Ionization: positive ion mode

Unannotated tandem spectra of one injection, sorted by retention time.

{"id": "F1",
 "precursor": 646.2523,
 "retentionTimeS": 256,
 "MZ": [137.0603, 151.0760, 175.0753, 177.0921, 187.0753, 188.0784, 201.0911, 202.0932, 265.0870, 277.0843, 291.1016, 297.1127, 298.1125, 299.1249, 303.1024, 307.0980, 309.1111, 317.1164, 321.1131, 322.1128, 323.1270, 333.1119, 334.1169, 335.1288, 336.1339, 345.1122, 347.1274, 348.1301, 349.1421, 361.1460, 457.1645, 469.1667, 489.1701, 521.1954, 522.2031, 644.0090],
 "int": [30, 5, 11, 7, 48, 6, 45, 6, 5, 5, 8, 100, 17, 13, 13, 10, 7, 8, 20, 6, 12, 34, 12, 26, 6, 6, 17, 6, 7, 8, 6, 6, 9, 20, 7, 7]}

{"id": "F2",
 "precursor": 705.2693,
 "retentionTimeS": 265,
 "MZ": [137.0597, 147.0446, 151.0374, 151.0728, 159.0395, 175.1112, 227.1064, 270.0853, 350.1500, 352.1645, 379.1158, 380.1175, 644.0099, 703.2081, 703.2460, 705.2638],
 "int": [5, 8, 6, 5, 6, 5, 6, 5, 5, 5, 100, 14, 31, 7, 6, 8]}

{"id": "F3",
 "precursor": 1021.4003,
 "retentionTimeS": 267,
 "MZ": [137.0587, 138.0555, 151.0380, 186.0821, 203.1060, 204.0839, 205.1230, 217.1212, 221.1158, 259.0972, 283.1010, 309.1122, 337.1430, 339.1180, 339.1554, 341.0978, 349.1476, 351.1255, 365.1422, 375.1248, 378.1546, 483.1802, 497.1591, 498.1682, 499.1637, 525.1866, 681.2402, 727.3071, 869.3524, 870.3602, 1001.3653, 1019.3394, 1021.3860],
 "int": [23, 6, 100, 6, 6, 9, 11, 5, 7, 19, 6, 6, 8, 12, 5, 6, 6, 6, 7, 5, 6, 17, 21, 11, 8, 6, 6, 6, 9, 6, 7, 8, 7]}

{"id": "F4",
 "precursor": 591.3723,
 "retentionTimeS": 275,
 "MZ": [151.0398, 591.3716],
 "int": [3, 100]}

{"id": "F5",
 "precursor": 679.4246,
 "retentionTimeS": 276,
 "MZ": [135.0462, 137.0606, 151.0381, 151.0735, 159.0774, 165.0549, 203.1070, 205.1191, 233.0744, 291.2039, 311.1659, 321.0804, 326.1127, 327.1208, 329.1398, 339.1273, 341.1051, 353.1029, 355.1260, 365.1300, 677.2398, 677.3683, 679.4249],
 "int": [6, 12, 23, 7, 4, 6, 8, 7, 6, 4, 4, 5, 7, 4, 5, 7, 4, 25, 4, 4, 5, 5, 100]}

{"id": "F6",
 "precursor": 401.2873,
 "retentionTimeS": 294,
 "MZ": [115.9615, 117.9609, 126.9684, 131.0030, 131.9755, 133.9692, 137.0576, 186.9651, 247.9319, 290.9295, 311.9449, 319.9772, 353.9579, 373.9632, 393.9667, 395.9623, 401.2883],
 "int": [24, 13, 4, 5, 11, 5, 5, 4, 6, 4, 6, 4, 5, 4, 7, 4, 100]}

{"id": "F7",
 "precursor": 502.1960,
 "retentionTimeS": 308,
 "MZ": [137.0609, 156.0109, 219.1748, 220.1779, 285.0238, 287.0260, 340.1269, 374.1787, 445.2731, 499.3798, 502.2000],
 "int": [5, 21, 100, 14, 7, 5, 7, 7, 4, 5, 13]}

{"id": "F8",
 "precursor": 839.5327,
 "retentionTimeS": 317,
 "MZ": [117.9571, 421.2665, 467.2791, 766.4995, 839.5334],
 "int": [1, 3, 1, 1, 100]}

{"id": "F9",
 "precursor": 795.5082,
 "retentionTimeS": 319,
 "MZ": [326.1708, 415.2546, 416.2555, 433.2675, 434.2691, 451.2652, 452.2728, 792.5486, 795.5060],
 "int": [2, 6, 2, 3, 7, 5, 4, 3, 100]}

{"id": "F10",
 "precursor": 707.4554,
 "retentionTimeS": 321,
 "MZ": [213.0844, 276.9296, 707.4574],
 "int": [4, 4, 100]}

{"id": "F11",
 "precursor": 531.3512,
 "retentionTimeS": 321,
 "MZ": [156.0794, 219.1735, 529.2502, 529.3199, 531.3502],
 "int": [1, 12, 5, 2, 100]}

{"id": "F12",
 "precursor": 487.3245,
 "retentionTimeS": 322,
 "MZ": [109.1021, 299.2549, 487.3239],
 "int": [4, 18, 100]}

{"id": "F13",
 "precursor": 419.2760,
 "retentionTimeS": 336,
 "MZ": [81.0715, 95.0866, 137.0594, 138.0618, 163.0720, 177.0886, 189.0934, 191.1082, 203.1041, 207.1008, 217.1199, 339.2231, 419.2763],
 "int": [4, 4, 100, 19, 4, 6, 6, 4, 5, 5, 9, 4, 43]}

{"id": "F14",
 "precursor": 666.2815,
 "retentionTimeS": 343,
 "MZ": [137.0583, 151.0763, 203.1074, 204.1085, 311.2955, 327.1633, 339.1222, 340.1304, 341.1346, 342.1392, 622.0282, 623.0345, 663.3735, 663.4465, 664.4241],
 "int": [11, 19, 11, 4, 3, 13, 17, 100, 41, 5, 14, 4, 3, 11, 5]}

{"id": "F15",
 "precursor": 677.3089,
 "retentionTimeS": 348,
 "MZ": [151.0730, 159.0412, 160.0473, 203.1050, 213.0875, 214.0937, 349.1416, 350.1453, 351.1571, 352.1605, 353.1614, 508.5140, 677.3084],
 "int": [5, 38, 3, 3, 19, 3, 49, 19, 100, 32, 3, 2, 57]}

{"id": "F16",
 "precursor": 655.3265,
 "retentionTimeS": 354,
 "MZ": [137.0597, 138.0762, 145.0979, 147.0827, 157.0656, 159.0804, 173.0975, 174.0998, 175.0749, 175.1113, 191.1055, 203.1068, 205.1216, 206.1242, 207.1004, 208.1051, 273.1176, 463.2146, 464.2104],
 "int": [100, 5, 6, 6, 6, 16, 13, 8, 16, 8, 16, 6, 97, 9, 22, 9, 5, 10, 7]}

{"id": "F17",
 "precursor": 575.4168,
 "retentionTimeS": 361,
 "MZ": [95.0831, 159.1167, 161.1335, 173.1338, 184.8867, 191.1445, 213.1203, 276.0630, 284.2634, 395.3662, 396.3698, 413.3756, 414.3814, 490.0228, 535.2711, 536.2714, 557.4169, 575.4137],
 "int": [3, 2, 2, 3, 3, 2, 4, 2, 2, 7, 2, 11, 6, 2, 7, 3, 2, 100]}

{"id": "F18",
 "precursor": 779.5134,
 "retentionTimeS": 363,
 "MZ": [377.2686, 393.2385, 779.5144],
 "int": [2, 2, 100]}

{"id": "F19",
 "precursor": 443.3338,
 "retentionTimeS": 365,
 "MZ": [98.9840, 116.9714, 123.1181, 126.9678, 155.0094, 173.0223, 229.0354, 281.0854, 283.2661, 309.1200, 311.1272, 313.1441, 342.1133, 343.1145, 344.1275, 345.1118, 346.1263, 357.1353, 358.1385, 359.1535, 361.1516, 370.1200, 373.1285, 374.1035, 375.1017, 376.1153, 377.1209, 378.1156, 443.3351],
 "int": [18, 4, 4, 4, 41, 9, 4, 5, 4, 6, 4, 4, 50, 9, 30, 7, 12, 6, 4, 12, 9, 4, 7, 18, 5, 8, 6, 5, 100]}

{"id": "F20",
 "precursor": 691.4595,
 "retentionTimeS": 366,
 "MZ": [329.1653, 661.4283, 691.4620],
 "int": [4, 3, 100]}

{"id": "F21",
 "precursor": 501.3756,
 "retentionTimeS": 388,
 "MZ": [95.0879, 501.3751],
 "int": [3, 100]}

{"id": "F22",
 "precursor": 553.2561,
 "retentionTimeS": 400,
 "MZ": [97.1025, 298.3437, 419.1883, 550.6286, 551.6326, 553.2563],
 "int": [2, 2, 5, 28, 13, 100]}

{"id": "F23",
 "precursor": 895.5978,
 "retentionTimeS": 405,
 "MZ": [828.5464, 833.4935, 895.5964],
 "int": [2, 2, 100]}

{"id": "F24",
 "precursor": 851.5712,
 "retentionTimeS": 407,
 "MZ": [211.1456, 371.1614, 851.5691],
 "int": [2, 2, 100]}

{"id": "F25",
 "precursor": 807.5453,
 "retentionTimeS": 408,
 "MZ": [284.2728, 385.3065, 552.5305, 637.3016, 659.2863, 727.1875, 729.2016, 747.2195, 805.5554, 807.5445],
 "int": [1, 1, 1, 1, 3, 1, 2, 1, 11, 100]}

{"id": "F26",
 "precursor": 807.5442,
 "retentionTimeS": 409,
 "MZ": [552.5364, 581.2491, 659.2848, 660.2897, 727.1996, 729.1962, 730.2101, 731.1895, 747.2081, 805.5636, 807.5446],
 "int": [4, 2, 7, 4, 5, 3, 2, 2, 5, 9, 100]}

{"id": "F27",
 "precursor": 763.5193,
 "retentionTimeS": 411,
 "MZ": [313.2744, 464.2756, 760.4814, 760.9908, 763.5188],
 "int": [4, 6, 8, 4, 100]}

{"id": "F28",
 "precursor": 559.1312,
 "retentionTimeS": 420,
 "MZ": [223.0601, 224.0652, 287.0054, 301.2162, 355.0650, 557.4482, 559.1319],
 "int": [4, 3, 3, 3, 3, 4, 100]}

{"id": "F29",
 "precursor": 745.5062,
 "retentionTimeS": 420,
 "MZ": [357.2778, 745.5081],
 "int": [2, 100]}

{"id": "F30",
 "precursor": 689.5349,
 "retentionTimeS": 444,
 "MZ": [81.0692, 121.0969, 123.1143, 137.1313, 149.1323, 163.1494, 175.1503, 195.1380, 201.1631, 247.1721, 261.2210, 279.2314, 280.2335, 281.2385, 297.2473, 337.2540, 340.2726, 355.2654, 356.2646, 357.2787, 358.2836, 686.4448, 687.5008],
 "int": [6, 6, 5, 9, 5, 8, 5, 5, 7, 5, 6, 79, 15, 5, 6, 6, 7, 10, 5, 47, 13, 44, 100]}

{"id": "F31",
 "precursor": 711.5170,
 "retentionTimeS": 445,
 "MZ": [123.0438, 301.2153, 306.2842, 337.2357, 607.3986, 709.4852, 711.5167],
 "int": [5, 6, 6, 27, 6, 5, 100]}

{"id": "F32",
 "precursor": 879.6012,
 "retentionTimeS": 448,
 "MZ": [217.1024, 311.2922, 312.3012, 313.3044, 877.6005, 879.6021],
 "int": [1, 2, 1, 1, 2, 100]}

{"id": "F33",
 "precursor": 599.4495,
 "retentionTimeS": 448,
 "MZ": [121.0631, 121.1011, 284.8139, 318.2126, 341.3015, 596.4251, 596.4625, 597.4457, 599.4499],
 "int": [3, 3, 3, 3, 4, 3, 3, 12, 100]}

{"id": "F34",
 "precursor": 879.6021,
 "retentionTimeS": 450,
 "MZ": [217.1048, 879.6021],
 "int": [3, 100]}

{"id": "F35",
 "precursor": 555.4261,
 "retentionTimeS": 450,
 "MZ": [81.0696, 107.0842, 121.1002, 142.9359, 181.1186, 201.1575, 291.2338, 552.6368, 553.5438, 555.4228],
 "int": [9, 5, 3, 4, 4, 3, 4, 15, 22, 100]}

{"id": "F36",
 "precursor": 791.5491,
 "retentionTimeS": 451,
 "MZ": [184.0710, 311.2947, 312.2979, 791.5496],
 "int": [1, 1, 1, 100]}

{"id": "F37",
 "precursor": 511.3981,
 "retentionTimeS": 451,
 "MZ": [98.9838, 155.0106, 256.2621, 283.2634, 284.8159, 314.2768, 339.2877, 340.2926, 371.1625, 509.2673, 511.3961],
 "int": [5, 3, 7, 6, 3, 3, 10, 3, 3, 3, 100]}

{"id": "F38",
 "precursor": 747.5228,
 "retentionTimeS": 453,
 "MZ": [747.5244],
 "int": [100]}

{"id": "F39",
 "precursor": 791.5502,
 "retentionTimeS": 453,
 "MZ": [184.0762, 789.5463, 791.5496],
 "int": [2, 4, 100]}

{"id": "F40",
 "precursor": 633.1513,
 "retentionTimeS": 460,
 "MZ": [95.0867, 207.0300, 223.0631, 224.0673, 225.0414, 225.0579, 227.1246, 266.9974, 267.9976, 268.9979, 287.0108, 299.0605, 300.0712, 301.0570, 329.2352, 341.0206, 343.0244, 355.0730, 356.0667, 357.0677, 358.0643, 361.0215, 373.1041, 430.0835, 521.4364, 631.4199, 631.4676, 633.1486],
 "int": [1, 2, 6, 1, 1, 2, 1, 2, 1, 2, 1, 2, 1, 1, 1, 1, 1, 4, 2, 7, 1, 1, 2, 1, 1, 1, 2, 100]}
